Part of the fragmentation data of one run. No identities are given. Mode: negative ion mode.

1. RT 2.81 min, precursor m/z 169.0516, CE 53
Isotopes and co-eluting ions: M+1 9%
peaks <- data.frame(mzs = c(134.8673, 79.9578, 91.9939, 91.9888, 149.0204),
  intensities = c(999, 428, 351, 306, 284))

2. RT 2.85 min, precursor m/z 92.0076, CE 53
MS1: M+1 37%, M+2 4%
peaks <- data.frame(mzs = c(67.1243, 79.6928, 69.3646, 59.2548, 55.9828),
  intensities = c(999, 864, 830, 790, 780))

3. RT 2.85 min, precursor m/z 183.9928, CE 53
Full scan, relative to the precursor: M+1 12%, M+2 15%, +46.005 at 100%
peaks <- data.frame(mzs = c(68.9958, 69.9992, 113.9904, 112.9871, 91.9916),
  intensities = c(999, 546, 159, 89, 53))

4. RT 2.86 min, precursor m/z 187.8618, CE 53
peaks <- data.frame(mzs = c(61.9883, 141.8694, 159.8803, 187.8612, 128.0369),
  intensities = c(999, 652, 384, 61, 47))

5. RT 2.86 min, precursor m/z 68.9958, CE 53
peaks <- data.frame(mzs = c(56.8290),
  intensities = c(999))

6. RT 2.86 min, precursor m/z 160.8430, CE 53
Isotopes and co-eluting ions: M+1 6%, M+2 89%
peaks <- data.frame(mzs = c(160.8433, 91.9911, 121.8337, 58.0192),
  intensities = c(999, 87, 59, 52))

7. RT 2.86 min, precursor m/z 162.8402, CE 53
peaks <- data.frame(mzs = c(61.9884, 162.8404, 118.9938),
  intensities = c(999, 488, 99))

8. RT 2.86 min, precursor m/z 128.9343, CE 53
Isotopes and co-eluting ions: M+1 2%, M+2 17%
peaks <- data.frame(mzs = c(84.9436, 99.9272, 91.9921, 97.7805, 54.2549),
  intensities = c(999, 323, 138, 119, 91))

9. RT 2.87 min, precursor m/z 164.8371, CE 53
peaks <- data.frame(mzs = c(164.8373, 61.9884, 80.9656, 91.9909, 102.0638),
  intensities = c(999, 326, 258, 179, 129))

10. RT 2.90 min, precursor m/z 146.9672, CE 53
peaks <- data.frame(mzs = c(61.9883),
  intensities = c(999))

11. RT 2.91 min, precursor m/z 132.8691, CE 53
peaks <- data.frame(mzs = c(132.8692, 68.9958, 112.9871, 115.9224, 91.9929, 91.9882, 80.9657, 99.9266),
  intensities = c(999, 878, 143, 106, 66, 57, 52, 50))

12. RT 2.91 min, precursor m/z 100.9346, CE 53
peaks <- data.frame(mzs = c(100.9348, 91.9939, 59.0223),
  intensities = c(999, 204, 125))

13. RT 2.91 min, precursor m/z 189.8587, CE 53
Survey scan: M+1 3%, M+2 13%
peaks <- data.frame(mzs = c(61.9883, 143.8664, 161.8772, 139.9886),
  intensities = c(999, 506, 292, 45))

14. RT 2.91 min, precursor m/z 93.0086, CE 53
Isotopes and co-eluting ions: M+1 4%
peaks <- data.frame(mzs = c(93.0103, 65.0144, 65.9985, 64.0067, 62.0838),
  intensities = c(999, 630, 230, 142, 112))

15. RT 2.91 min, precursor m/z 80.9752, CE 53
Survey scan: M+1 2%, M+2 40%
peaks <- data.frame(mzs = c(76.0027, 74.1413, 56.8755, 51.3089, 59.4152, 51.2354),
  intensities = c(999, 929, 898, 894, 879, 800))

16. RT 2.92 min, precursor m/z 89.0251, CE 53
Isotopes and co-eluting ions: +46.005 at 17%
peaks <- data.frame(mzs = c(89.0251, 60.9930, 83.1753),
  intensities = c(999, 218, 161))

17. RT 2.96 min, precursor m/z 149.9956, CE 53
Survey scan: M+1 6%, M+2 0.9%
peaks <- data.frame(mzs = c(149.9961, 106.0059, 106.6781, 54.9620),
  intensities = c(999, 730, 207, 141))

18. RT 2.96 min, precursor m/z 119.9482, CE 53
peaks <- data.frame(mzs = c(61.9883),
  intensities = c(999))

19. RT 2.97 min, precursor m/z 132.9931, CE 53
peaks <- data.frame(mzs = c(68.9959, 112.9872, 91.9924, 99.9270, 115.9220),
  intensities = c(999, 177, 83, 67, 48))

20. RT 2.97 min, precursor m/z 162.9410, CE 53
peaks <- data.frame(mzs = c(61.9883, 118.9944, 91.9907),
  intensities = c(999, 92, 46))

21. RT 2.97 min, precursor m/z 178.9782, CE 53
peaks <- data.frame(mzs = c(84.9913, 91.9922, 78.0197, 72.0000, 57.9574, 115.1561),
  intensities = c(999, 106, 89, 80, 77, 71))

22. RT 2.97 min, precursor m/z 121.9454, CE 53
peaks <- data.frame(mzs = c(61.9884),
  intensities = c(999))

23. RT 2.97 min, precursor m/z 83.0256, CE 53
peaks <- data.frame(mzs = c(83.0256, 53.1143, 75.3364, 58.8710, 53.6342, 59.4053),
  intensities = c(999, 74, 67, 63, 58, 55))

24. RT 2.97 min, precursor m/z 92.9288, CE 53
peaks <- data.frame(mzs = c(65.0146, 65.9986, 92.9290, 64.0067),
  intensities = c(999, 382, 325, 207))

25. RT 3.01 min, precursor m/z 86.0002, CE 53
peaks <- data.frame(mzs = c(86.0003, 79.0214, 60.5994, 62.6911, 61.7956),
  intensities = c(999, 37, 35, 35, 33))

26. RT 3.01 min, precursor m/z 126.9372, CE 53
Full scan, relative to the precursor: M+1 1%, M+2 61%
peaks <- data.frame(mzs = c(82.9466, 91.9926, 59.0136, 60.0742),
  intensities = c(999, 121, 86, 61))

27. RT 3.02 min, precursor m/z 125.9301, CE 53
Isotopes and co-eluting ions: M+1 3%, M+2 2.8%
peaks <- data.frame(mzs = c(125.9302, 61.9885, 65.9986, 116.0582, 53.9149),
  intensities = c(999, 241, 225, 153, 128))

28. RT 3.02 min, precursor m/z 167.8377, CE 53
peaks <- data.frame(mzs = c(132.8694, 93.9848, 50.7034, 104.8038, 74.7230, 132.9176, 77.1249, 62.4078, 52.1396, 53.3397, 56.7719),
  intensities = c(999, 74, 72, 71, 68, 67, 66, 63, 62, 58, 56))

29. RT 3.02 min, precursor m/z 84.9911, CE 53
peaks <- data.frame(mzs = c(84.9912, 74.4107, 78.3409, 62.2866, 65.0253),
  intensities = c(999, 128, 127, 111, 111))

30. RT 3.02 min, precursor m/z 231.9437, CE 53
peaks <- data.frame(mzs = c(61.9883, 99.9270, 116.9302, 105.1251),
  intensities = c(999, 244, 49, 40))

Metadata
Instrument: Thermo Q Exactive Orbitrap
Run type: blank
Project: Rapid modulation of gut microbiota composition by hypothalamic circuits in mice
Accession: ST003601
